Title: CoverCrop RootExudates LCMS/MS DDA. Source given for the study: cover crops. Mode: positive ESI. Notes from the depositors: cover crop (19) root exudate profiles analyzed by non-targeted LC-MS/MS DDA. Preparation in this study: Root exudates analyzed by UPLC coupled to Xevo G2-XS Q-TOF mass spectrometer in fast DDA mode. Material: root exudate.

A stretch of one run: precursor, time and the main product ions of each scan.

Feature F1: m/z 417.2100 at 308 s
peaks = [(89.0604,94),(107.0559,7),(122.0626,11),(127.0404,12),(133.0864,62),(142.1257,9),(144.0712,17),(145.0523,14),(149.0221,11),(149.0315,9),(166.0815,14),(177.1172,26),(210.1201,21),(227.1031,9),(268.1530,12),(311.2324,10),(313.1624,31),(313.1751,18),(314.1797,9),(335.1710,11),(377.1985,15),(417.2060,100)]

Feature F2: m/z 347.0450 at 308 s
peaks = [(133.0668,5),(149.0248,100),(165.0260,8),(165.0627,6),(165.0714,8),(171.0053,12),(171.0135,12),(207.0667,35),(221.1297,17),(229.0388,6),(229.0489,12),(229.0585,7),(247.1162,12),(247.1474,6),(247.2077,6),(249.1113,7),(250.2213,6),(265.1211,6),(265.1509,13),(265.1635,13),(304.2355,5),(307.1549,12)]

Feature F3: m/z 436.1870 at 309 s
peaks = [(109.0847,38),(112.1139,57),(113.0594,43),(131.0332,58),(149.0244,100),(175.0928,39),(207.0645,86),(220.0724,53),(233.1754,59),(239.1747,56),(256.1136,75),(258.1341,69),(275.2067,99),(279.1019,39),(304.1981,39),(319.1440,46),(338.0246,53),(362.1442,52),(407.2222,51),(414.1992,65),(419.1835,69),(436.1838,52)]

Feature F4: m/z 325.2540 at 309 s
peaks = [(67.0536,2),(91.0560,3),(95.0906,3),(100.0764,2),(110.1053,2),(111.0498,2),(121.0992,2),(131.0869,4),(144.0641,2),(145.1027,2),(159.1120,2),(173.1402,2),(180.1758,3),(208.1697,100),(209.1554,3),(209.1711,13),(225.1960,7),(226.1281,2),(226.1817,28),(227.1811,3),(243.1174,2),(243.2093,15)]

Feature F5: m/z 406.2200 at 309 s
peaks = [(80.0531,7),(88.0510,3),(89.0592,5),(89.0656,6),(102.0669,9),(112.1134,7),(124.0848,3),(133.0824,5),(133.0873,10),(148.1276,5),(241.0966,3),(289.1435,6),(307.1403,4),(307.1547,11),(347.1826,16),(358.2970,3),(365.1931,100),(366.1901,6),(366.2044,17),(388.1835,4),(388.2557,4),(389.1485,5)]

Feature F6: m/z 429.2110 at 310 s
peaks = [(84.0805,7),(102.0919,32),(147.0802,6),(161.0942,3),(173.0969,48),(174.1005,5),(234.1123,100),(235.1084,3),(235.1200,11),(411.2276,30),(412.1830,7),(412.2196,4),(412.2382,4)]

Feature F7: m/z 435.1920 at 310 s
peaks = [(69.0755,39),(112.1147,33),(133.0916,35),(149.0229,55),(149.0300,39),(207.0674,100),(260.1911,33),(296.1651,29),(308.0048,40),(335.7382,34),(351.1183,28),(352.9833,32),(373.1923,33),(382.1347,39),(386.0875,28),(406.2095,54),(406.2254,49),(406.7217,62),(407.2157,43),(417.2003,34),(418.2812,28),(418.3073,41)]

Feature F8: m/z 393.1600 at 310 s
peaks = [(114.0934,12),(143.0466,11),(159.0015,12),(170.1224,13),(181.1015,12),(187.1002,18),(191.0101,8),(211.1547,10),(215.0468,8),(215.0612,9),(218.1717,8),(290.2655,10),(307.0359,13),(320.1100,8),(331.1867,8),(331.2104,8),(347.1338,8),(347.1772,9),(375.1803,100),(376.1879,38),(376.2253,8),(393.1585,72)]

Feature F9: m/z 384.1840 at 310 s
peaks = [(104.1076,49),(107.0529,28),(114.0890,39),(114.0956,32),(125.0092,25),(130.9998,16),(131.1159,16),(155.1278,16),(168.1427,21),(184.0744,100),(212.1693,22),(228.1776,20),(257.0909,18),(266.2079,16),(285.0875,25),(302.1466,27),(302.1836,20),(325.1882,15),(341.2513,20),(349.2148,51),(367.1602,17),(368.2530,24)]

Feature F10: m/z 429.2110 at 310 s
peaks = [(84.0809,4),(84.0885,2),(102.0916,14),(161.1014,2),(173.0968,47),(174.1002,4),(234.1125,100),(235.1162,11),(411.2292,21),(412.1808,2),(412.1987,2),(412.2346,4)]

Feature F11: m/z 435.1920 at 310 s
peaks = [(81.0606,23),(102.1115,24),(114.0883,34),(149.0259,25),(175.0771,43),(207.0657,100),(228.1433,51),(265.1103,35),(275.0925,32),(277.7246,32),(278.2335,27),(284.1958,24),(285.0860,33),(287.1184,25),(374.1902,32),(400.1982,34),(400.2448,30),(406.2220,47),(417.2243,77),(418.1868,26),(418.2063,29),(418.2427,73)]

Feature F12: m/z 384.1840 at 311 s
peaks = [(87.0549,32),(100.1158,30),(104.1036,55),(114.0933,100),(161.0623,27),(161.0980,31),(184.0738,66),(196.1694,32),(209.1700,28),(210.1546,29),(212.1703,36),(225.0748,28),(238.1620,57),(253.0929,30),(253.2027,32),(277.2298,28),(285.0668,48),(302.1703,48),(312.1653,27),(344.1832,42),(348.2413,34),(349.2122,64)]

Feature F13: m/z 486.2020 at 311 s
peaks = [(98.0737,2),(112.1144,1),(122.0632,2),(135.0780,1),(158.0735,2),(173.0956,4),(179.1118,1),(232.2178,2),(234.1174,9),(235.1150,2),(235.1258,2),(256.1322,3),(343.2460,1),(353.1152,1),(408.1982,1),(426.1970,2),(426.2188,2),(452.1927,1),(457.1522,1),(469.2086,100),(469.2475,3),(470.2145,22)]

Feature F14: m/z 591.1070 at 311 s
peaks = [(89.0564,2),(89.0640,9),(133.0870,7),(177.1123,3),(195.1210,2),(231.1552,1),(264.1292,1),(279.0098,1),(297.1049,1),(307.0591,100),(308.0655,18),(360.1761,1),(387.0673,1),(425.2830,3),(446.2268,2),(457.1552,2),(503.3005,2),(550.1505,1),(573.2605,3),(574.2324,2),(574.3716,1),(575.3681,5)]

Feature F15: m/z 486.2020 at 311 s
peaks = [(173.0960,3),(173.1059,1),(216.1053,1),(234.1116,9),(426.1941,2),(427.2112,2),(443.2368,2),(469.2085,100),(470.2091,18)]

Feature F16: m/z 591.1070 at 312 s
peaks = [(89.0578,8),(133.0841,12),(133.0929,11),(151.0982,4),(177.1126,13),(180.1033,8),(231.0583,4),(231.1582,10),(283.1869,4),(307.0598,100),(308.0631,27),(333.2779,13),(336.1347,7),(409.2451,4),(446.2956,5),(465.2112,4),(483.2699,10),(495.8128,4),(533.2485,4),(545.2655,4),(574.3633,4),(575.3733,9)]

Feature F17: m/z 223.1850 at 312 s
peaks = [(59.0610,18),(79.9948,5),(81.0712,4),(83.0868,32),(93.9893,10),(95.0664,4),(97.9718,4),(100.0412,4),(117.0758,3),(121.0278,4),(127.1256,3),(131.0747,3),(140.0530,3),(141.1391,100),(142.1338,6),(149.0186,4),(174.0569,3),(181.0965,4),(186.0372,3),(195.1116,4),(208.1122,5),(209.1351,10)]

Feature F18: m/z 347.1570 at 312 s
peaks = [(112.1117,10),(133.0350,8),(137.0720,24),(137.0822,14),(149.0290,9),(161.0930,7),(165.0634,21),(165.0703,69),(166.0637,7),(183.0739,10),(187.1104,10),(190.0713,7),(203.1171,10),(219.1464,8),(226.2318,11),(247.1485,36),(265.1588,100),(266.1495,7),(266.1776,11),(289.1394,8),(307.1606,11),(347.1571,17)]

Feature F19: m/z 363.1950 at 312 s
peaks = [(107.0464,13),(107.0605,7),(112.1141,26),(119.0490,22),(123.0600,13),(146.0659,10),(149.0207,9),(151.1266,36),(165.1024,10),(169.1068,19),(197.0940,36),(197.1018,18),(209.2013,24),(210.0709,21),(217.1069,8),(224.1129,11),(225.0918,100),(235.1818,13),(263.1844,8),(281.1879,12),(319.1368,18),(363.1914,18)]

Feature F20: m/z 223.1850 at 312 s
peaks = [(55.0531,3),(59.0605,2),(59.0648,2),(83.0837,13),(83.0901,6),(91.0518,2),(93.9907,5),(96.9363,2),(97.9675,2),(97.9732,3),(100.1208,1),(108.0591,3),(124.1163,2),(141.1398,100),(142.1337,21),(142.1439,4),(164.1499,4),(165.0742,2),(170.0616,2),(208.1095,2),(208.1165,4),(209.1168,2)]

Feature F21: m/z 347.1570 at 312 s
peaks = [(109.1013,9),(119.0475,11),(123.0590,18),(134.0391,11),(135.0860,10),(150.0662,10),(165.0638,49),(165.0721,45),(178.0632,10),(201.1064,14),(227.1593,13),(227.2260,10),(247.1451,53),(261.0778,13),(265.1562,100),(265.1786,10),(266.1563,14),(289.1516,10),(294.1854,10),(307.1507,54),(329.2222,12),(347.1572,18)]

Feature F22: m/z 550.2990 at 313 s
peaks = [(84.0822,65),(84.0880,15),(112.1123,14),(115.0382,12),(126.0995,12),(133.0525,11),(144.0993,45),(144.1078,30),(187.0545,8),(270.1372,100),(271.1362,13),(288.1355,10),(288.1458,20),(289.1480,16),(385.1772,12),(420.1882,72),(420.2025,29),(421.2007,20),(424.1878,12),(507.2303,10),(532.2732,10),(532.3127,10)]

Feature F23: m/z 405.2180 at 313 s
peaks = [(112.1177,26),(120.0831,22),(127.0471,28),(148.0314,23),(149.0287,32),(173.1386,43),(176.1356,34),(208.0656,25),(273.1872,24),(293.1379,23),(295.1340,24),(301.0812,28),(307.2230,24),(323.0969,34),(323.1641,22),(347.1461,100),(365.1330,22),(376.2628,23),(383.1982,24),(387.1279,23),(387.1718,78),(388.2314,23)]

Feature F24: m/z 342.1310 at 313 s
peaks = [(58.0649,2),(123.1210,3),(204.9735,2),(204.9839,2),(220.1015,2),(221.1076,100),(222.1115,10),(260.1544,5),(260.1653,5),(260.1764,1),(261.1750,1),(271.1447,2),(301.0726,1),(326.1169,1),(342.1339,1)]

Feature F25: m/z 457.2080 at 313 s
peaks = [(97.0708,62),(112.1117,48),(114.0915,60),(141.0819,81),(228.1582,56),(255.2072,100),(263.1014,59),(268.2009,63),(277.2638,59),(280.0977,40),(317.1277,45),(334.0586,78),(342.2454,44),(358.1296,55),(359.1626,43),(359.2696,65),(399.1018,48),(403.0928,43),(403.2678,60),(424.2353,43),(435.2151,42),(453.0242,44)]

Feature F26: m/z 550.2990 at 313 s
peaks = [(84.0768,22),(84.0816,52),(126.0768,13),(126.0968,20),(144.0963,32),(144.1112,15),(187.0608,14),(232.0941,13),(259.1935,26),(270.1349,100),(271.1451,19),(288.1447,93),(289.1547,14),(308.2794,15),(342.7372,15),(395.1475,13),(418.2869,26),(420.1741,24),(420.1977,42),(471.6678,12),(484.2946,30),(489.2457,14)]

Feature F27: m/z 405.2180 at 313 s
peaks = [(98.0951,47),(104.1075,42),(107.0507,73),(112.1113,40),(133.1045,46),(146.1106,51),(149.0743,39),(182.0862,41),(207.1082,91),(208.1714,46),(222.1505,41),(231.1410,51),(243.1851,41),(265.1204,97),(293.2193,43),(307.1098,86),(347.1497,100),(358.0496,39),(387.1758,51),(388.1656,50),(388.2511,68),(398.4822,38)]

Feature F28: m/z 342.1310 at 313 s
peaks = [(84.0852,2),(86.0960,1),(107.0889,2),(123.1209,2),(140.1415,1),(140.1463,2),(187.0494,2),(194.0953,1),(204.9838,2),(220.1038,5),(221.1082,100),(222.1097,12),(232.0874,1),(260.1594,14),(260.1791,2),(261.1664,6),(264.1675,1),(271.1590,3),(284.0943,1),(301.0709,1),(314.1084,1),(324.1454,1)]

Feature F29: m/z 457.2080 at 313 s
peaks = [(159.0532,79),(171.0670,44),(213.0971,76),(216.0813,95),(225.0849,53),(237.1070,48),(240.2028,66),(242.1507,100),(284.1544,46),(315.2068,47),(319.2127,76),(359.0722,54),(359.2738,47),(376.1381,90),(377.4421,56),(395.1756,46),(399.1069,57),(412.1406,53),(425.2234,90),(428.2180,49),(435.2148,72),(435.7165,71)]

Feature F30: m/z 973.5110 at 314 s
peaks = [(147.0623,1),(453.3293,2),(453.3466,6),(471.3477,100),(472.3513,21),(472.3807,2),(488.8161,1),(489.3568,45),(490.3656,14),(629.3730,6),(630.3708,2),(635.4117,1),(647.3824,18),(648.3692,5),(648.3932,2),(665.3879,14),(665.4149,3),(666.3777,2),(666.4099,7),(827.4256,2),(827.4506,5),(893.1038,2)]

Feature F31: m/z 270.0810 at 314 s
peaks = [(69.0250,10),(69.0452,23),(81.0707,13),(83.0889,11),(101.0117,11),(114.0896,18),(114.0960,45),(125.0638,12),(145.0771,12),(152.0674,10),(153.0605,12),(154.0961,14),(169.0971,9),(175.1160,10),(185.0860,10),(187.0783,46),(187.0901,39),(188.0869,100),(188.1124,15),(189.0735,14),(213.1122,10),(252.1790,10)]

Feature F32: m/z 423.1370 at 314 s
peaks = [(84.0844,30),(149.0194,30),(149.0268,33),(188.0182,31),(189.0862,26),(208.0676,47),(211.1495,40),(215.1220,43),(218.0621,72),(261.1092,62),(266.1182,29),(286.0852,28),(301.1223,100),(301.1388,31),(323.2372,41),(324.0921,28),(332.2244,32),(341.1512,44),(387.2267,25),(392.1183,42),(405.2715,28),(406.1875,26)]

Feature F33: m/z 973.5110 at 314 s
peaks = [(453.3381,10),(454.3369,2),(471.3473,100),(472.3477,20),(489.3536,36),(489.3713,13),(490.3594,16),(629.3461,3),(629.3734,9),(635.4140,5),(647.3818,26),(648.3763,2),(648.3956,2),(665.3785,8),(665.4018,6),(666.4100,7),(816.2870,4),(827.4209,2),(828.4462,6),(842.3712,3),(943.9299,5),(973.5034,3)]

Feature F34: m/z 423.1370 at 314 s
peaks = [(97.0887,47),(121.0663,42),(123.1173,57),(126.1284,51),(188.1087,43),(205.0240,62),(207.0695,89),(209.0714,52),(260.1550,54),(265.1052,80),(266.1064,47),(274.1068,61),(282.0928,46),(301.1268,100),(303.1314,64),(305.1776,44),(324.0535,62),(325.1629,54),(332.1411,80),(364.2508,56),(383.1492,57),(406.2831,44)]

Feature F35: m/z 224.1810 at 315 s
peaks = [(55.0554,8),(56.9485,8),(60.0566,22),(69.0705,10),(72.0834,11),(79.0557,8),(81.0710,12),(83.0894,18),(96.0816,35),(97.0608,10),(97.9687,14),(100.1139,28),(114.0964,8),(124.0758,18),(125.0605,36),(125.0675,20),(142.1352,100),(142.9143,9),(165.9306,8),(208.1140,18),(209.1192,27),(209.1300,17)]

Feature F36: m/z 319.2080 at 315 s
peaks = [(109.0772,8),(137.0714,100),(138.0733,3),(138.0807,2),(140.1057,3),(155.0818,21),(219.1498,18),(220.1410,1),(222.1863,7),(237.1599,79),(238.1621,5)]

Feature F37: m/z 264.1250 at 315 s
peaks = [(91.0544,6),(99.0524,6),(99.0574,9),(100.0559,7),(101.0621,5),(105.0682,15),(112.1069,5),(119.0838,6),(119.0920,14),(121.0211,7),(121.0331,9),(133.0366,7),(135.0560,7),(149.0241,100),(162.9608,7),(164.1172,7),(177.0678,9),(182.1379,6),(207.0640,12),(224.0119,5),(235.1024,6),(236.1496,5)]

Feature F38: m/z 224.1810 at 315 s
peaks = [(69.0687,24),(72.0864,13),(77.0396,23),(79.0481,16),(79.0566,58),(83.0902,19),(96.0802,46),(96.0916,34),(100.1134,25),(114.0828,18),(114.0917,50),(124.0729,26),(124.0816,36),(125.0562,34),(125.0643,34),(142.1340,100),(143.1407,15),(149.0276,13),(196.1706,19),(208.1088,37),(208.1190,31),(209.1197,56)]

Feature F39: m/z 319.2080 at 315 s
peaks = [(109.0750,3),(109.0816,3),(137.0710,100),(138.0712,4),(138.0808,2),(140.1070,4),(155.0809,20),(156.0888,1),(219.1496,15),(222.1805,3),(222.1923,5),(237.1603,74),(238.1640,7)]

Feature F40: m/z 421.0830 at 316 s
peaks = [(127.0744,1),(149.0238,38),(155.1353,1),(171.0066,10),(185.0632,1),(189.0461,1),(207.0661,54),(208.0675,4),(214.1637,2),(215.0536,2),(229.0478,100),(230.0499,6),(265.1083,24),(266.1149,3),(305.1015,2),(305.1321,1),(317.0730,3),(340.1416,2),(363.0636,1),(363.1795,3),(375.1081,1),(403.3193,1)]

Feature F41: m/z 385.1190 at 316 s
peaks = [(114.0927,6),(119.0810,5),(127.0397,8),(151.0429,5),(175.0731,6),(195.0626,100),(196.0659,5),(213.0740,96),(214.0806,9),(281.1013,93),(282.1084,15),(286.1242,5),(293.1778,5),(299.1093,86),(299.1192,41),(300.1111,5),(300.1301,5),(310.2143,6),(315.1152,5),(339.1484,6),(345.1351,14),(368.2258,9)]

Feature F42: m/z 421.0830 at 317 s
peaks = [(112.1125,1),(149.0235,33),(150.0263,2),(171.0054,12),(189.0561,2),(207.0660,46),(208.0638,1),(208.0741,2),(215.0581,4),(229.0475,100),(230.0553,6),(265.1080,10)]

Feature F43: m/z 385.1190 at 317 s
peaks = [(112.1128,5),(127.0342,5),(127.0431,4),(139.9844,3),(195.0638,73),(196.0683,3),(213.0740,100),(214.0764,3),(223.0374,3),(242.9827,2),(255.0881,2),(265.0023,3),(281.1007,88),(282.1147,3),(299.1113,75),(300.1207,3),(304.2068,3),(309.0583,3),(310.2110,3),(321.1651,2),(368.1395,2),(368.2166,6)]

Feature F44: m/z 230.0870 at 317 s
peaks = [(79.0567,9),(91.0608,17),(102.0362,19),(107.0723,9),(118.0707,7),(127.0565,6),(128.0637,6),(130.0281,100),(130.0392,17),(133.0792,11),(142.0865,14),(143.0905,8),(148.0319,11),(148.0422,35),(148.0825,9),(148.1211,13),(158.0730,6),(171.0927,6),(171.1241,12),(172.1066,21),(175.1050,6),(189.0910,10)]

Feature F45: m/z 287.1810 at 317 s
peaks = [(78.0350,9),(83.0864,1),(83.0931,1),(97.0325,1),(105.0450,6),(105.0541,2),(106.0290,44),(107.0348,3),(123.0556,100),(124.0585,7),(128.9863,1),(162.0216,1),(183.1203,2),(183.1903,1),(187.0900,2),(201.0667,1),(205.1360,11),(206.1319,2),(206.1404,1),(212.0465,1),(246.1961,1),(287.1780,2)]

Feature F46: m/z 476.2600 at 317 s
peaks = [(84.0815,100),(112.1161,6),(124.0812,5),(126.0935,6),(144.1010,70),(144.1091,17),(145.1112,6),(165.1723,6),(187.0559,9),(205.0740,6),(214.1474,6),(252.1259,7),(252.2028,7),(270.1271,29),(270.1408,6),(280.7249,9),(288.1431,76),(318.1330,6),(338.2200,14),(394.2066,8),(445.1927,6),(458.2535,6)]

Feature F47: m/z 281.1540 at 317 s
peaks = [(81.0692,70),(81.0749,33),(82.0800,8),(83.0822,9),(95.0145,14),(96.0833,12),(101.0351,100),(106.0816,8),(110.0931,27),(110.1040,19),(117.0693,9),(124.0745,9),(132.9990,9),(137.1055,10),(149.0285,8),(154.0860,9),(162.1324,9),(181.0977,59),(181.1072,13),(183.1091,9),(199.1026,28),(200.1094,10)]

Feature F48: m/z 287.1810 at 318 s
peaks = [(78.0301,4),(78.0361,7),(78.0425,2),(83.0886,7),(105.0454,7),(106.0281,46),(106.0355,14),(106.0514,3),(107.0302,5),(123.0548,100),(124.0578,4),(124.0650,4),(134.1001,2),(135.0483,3),(157.0975,2),(176.1138,2),(189.0961,2),(205.1297,9),(205.1408,6),(206.1219,3),(206.1413,4),(213.0962,2)]

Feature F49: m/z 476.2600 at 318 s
peaks = [(84.0823,92),(111.1186,6),(124.0785,14),(126.0922,24),(144.0983,22),(144.1066,55),(149.0240,6),(177.1146,9),(196.1752,7),(207.0636,6),(252.1253,10),(252.1932,8),(270.1363,31),(271.1428,6),(274.1376,6),(288.1468,100),(289.1576,13),(340.0504,7),(347.1422,11),(357.1060,11),(365.3111,8),(395.0786,7)]

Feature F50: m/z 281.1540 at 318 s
peaks = [(79.0521,19),(81.0713,95),(85.0727,12),(96.0870,13),(101.0367,100),(107.0485,10),(108.0808,8),(109.0629,10),(110.0935,22),(123.0650,8),(149.0316,22),(150.1316,13),(170.0877,18),(181.0941,15),(181.1048,14),(182.0885,23),(183.1096,13),(183.1258,11),(199.1110,11),(203.0573,8),(246.1527,8),(267.1653,8)]

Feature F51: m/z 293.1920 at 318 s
peaks = [(73.0268,2),(73.0349,2),(83.0872,1),(83.0919,2),(85.0420,11),(93.0709,1),(102.0551,22),(102.0624,5),(103.0615,1),(129.0661,88),(130.0713,6),(161.1011,1),(167.1173,4),(168.1006,1),(168.1230,1),(188.0982,1),(209.1043,2),(211.1444,100),(212.1463,4),(212.1577,3),(264.3071,1),(275.2180,1)]

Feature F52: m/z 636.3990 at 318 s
peaks = [(89.0603,27),(99.0860,10),(133.0865,100),(134.0916,6),(177.1150,45),(187.1431,12),(195.1235,8),(221.1428,9),(231.1607,18),(231.1726,5),(265.1746,8),(275.1795,6),(275.1923,11),(334.1257,5),(381.2675,5),(403.1402,5),(526.8721,6),(619.2412,5),(619.3541,6),(619.3886,38),(620.3853,17),(636.3922,20)]

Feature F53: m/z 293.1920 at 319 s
peaks = [(71.0608,2),(85.0410,9),(91.0584,2),(94.0665,2),(102.0538,24),(102.0628,5),(129.0663,100),(131.0487,2),(149.0949,2),(152.0791,2),(159.1261,2),(167.1130,2),(167.1205,5),(168.1367,2),(177.0610,2),(183.0303,2),(194.1022,2),(211.1435,94),(211.1670,2),(212.1396,2),(212.1499,8),(232.1788,2)]

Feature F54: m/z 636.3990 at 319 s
peaks = [(87.0435,14),(89.0608,21),(99.0803,17),(113.0959,12),(133.0852,100),(133.0945,20),(143.1071,18),(149.0880,14),(177.1100,40),(177.1193,30),(187.1337,47),(231.1543,10),(231.1668,30),(275.1870,23),(381.2527,12),(469.3111,14),(480.3026,11),(609.7948,10),(619.3795,27),(619.4089,59),(620.3898,11),(636.3929,19)]

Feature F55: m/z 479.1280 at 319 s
peaks = [(149.0251,12),(179.0285,6),(179.0377,4),(207.0652,38),(208.0732,6),(215.0531,7),(225.0926,2),(247.0601,3),(255.0812,3),(265.1078,100),(266.1043,3),(266.1157,11),(273.0898,4),(287.0874,3),(305.1010,9),(375.1062,15),(376.0984,3),(421.1079,3),(434.2806,3),(450.2395,4),(450.2566,3),(453.3590,2)]

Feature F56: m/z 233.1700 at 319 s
peaks = [(69.0450,52),(70.0520,5),(79.0564,4),(99.0078,7),(107.0612,3),(119.0871,3),(131.0590,5),(135.0824,8),(143.0908,5),(145.1001,8),(150.0532,3),(151.1232,100),(152.0698,3),(152.1314,13),(158.1183,3),(160.1246,5),(165.0214,4),(174.0745,4),(190.0997,5),(191.0674,5),(207.0696,4),(228.1072,4)]

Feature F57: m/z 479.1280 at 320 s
peaks = [(135.0388,3),(149.0245,20),(150.1012,4),(179.0318,11),(197.0570,3),(207.0662,38),(207.0755,12),(215.0518,8),(228.1629,4),(247.0606,9),(265.1072,100),(266.1093,6),(273.0998,5),(287.0878,8),(288.0894,3),(331.2243,3),(375.1009,10),(397.1682,4),(421.1104,7),(434.2695,3),(450.2368,5),(457.7457,4)]

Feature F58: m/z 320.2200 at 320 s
peaks = [(83.0845,1),(90.0154,3),(112.0772,2),(123.0803,2),(137.0721,2),(138.0753,2),(139.0604,2),(140.1076,55),(141.1068,2),(141.1135,2),(164.8823,1),(176.1099,1),(220.1528,5),(221.1270,3),(221.1547,2),(222.1868,100),(223.1870,11),(223.2004,2),(237.1621,1),(238.1650,4),(302.2364,3),(303.1521,2)]

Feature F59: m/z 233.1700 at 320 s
peaks = [(55.0521,6),(69.0449,100),(69.0526,15),(71.9986,3),(83.0874,3),(84.0870,4),(105.0857,3),(121.1055,4),(134.0514,3),(145.0749,3),(147.1070,3),(150.0548,6),(151.1228,94),(152.0661,3),(152.1244,14),(157.1010,3),(165.0745,3),(171.0728,6),(187.1311,4),(189.1557,4),(216.1431,3),(218.0963,3)]

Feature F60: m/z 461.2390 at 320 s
peaks = [(89.0598,100),(112.1159,16),(133.0858,95),(144.0717,38),(144.0800,47),(166.0921,30),(177.1085,22),(177.1170,33),(196.1738,11),(221.1454,9),(230.1173,11),(255.1351,10),(278.1777,16),(288.1539,14),(302.1298,11),(333.2655,10),(334.1772,18),(342.2421,12),(381.1992,9),(424.1190,10)]

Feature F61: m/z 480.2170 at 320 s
peaks = [(84.0866,5),(145.0207,6),(149.0222,6),(149.0299,9),(169.0551,8),(169.1381,8),(189.1081,6),(193.1369,5),(207.0650,13),(207.0763,9),(213.1304,9),(216.0615,11),(233.1612,7),(265.1091,100),(266.1115,8),(282.1493,7),(311.1828,6),(337.1369,7),(379.2166,6),(388.1682,6),(423.1241,10),(423.2345,11)]

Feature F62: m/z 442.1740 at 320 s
peaks = [(100.1101,33),(107.0463,44),(107.0520,85),(114.0916,41),(145.1387,20),(184.1691,27),(209.1688,25),(210.1422,21),(210.1550,21),(213.0883,100),(213.0997,65),(225.0918,92),(228.1601,24),(229.0745,51),(238.1811,21),(256.1929,27),(257.2027,30),(319.1298,23),(352.2471,74),(370.2618,72),(371.2627,21),(396.2497,20)]

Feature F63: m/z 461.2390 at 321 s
peaks = [(86.1019,9),(89.0610,93),(112.1093,9),(114.0925,15),(122.0583,8),(131.0718,16),(133.0866,100),(133.0987,17),(140.1163,12),(144.0752,30),(149.0175,11),(177.1122,36),(178.1190,10),(217.1015,8),(221.1407,15),(254.1334,8),(287.1431,13),(305.1628,10),(317.2009,10),(331.1809,15),(356.2015,11),(363.0742,8)]
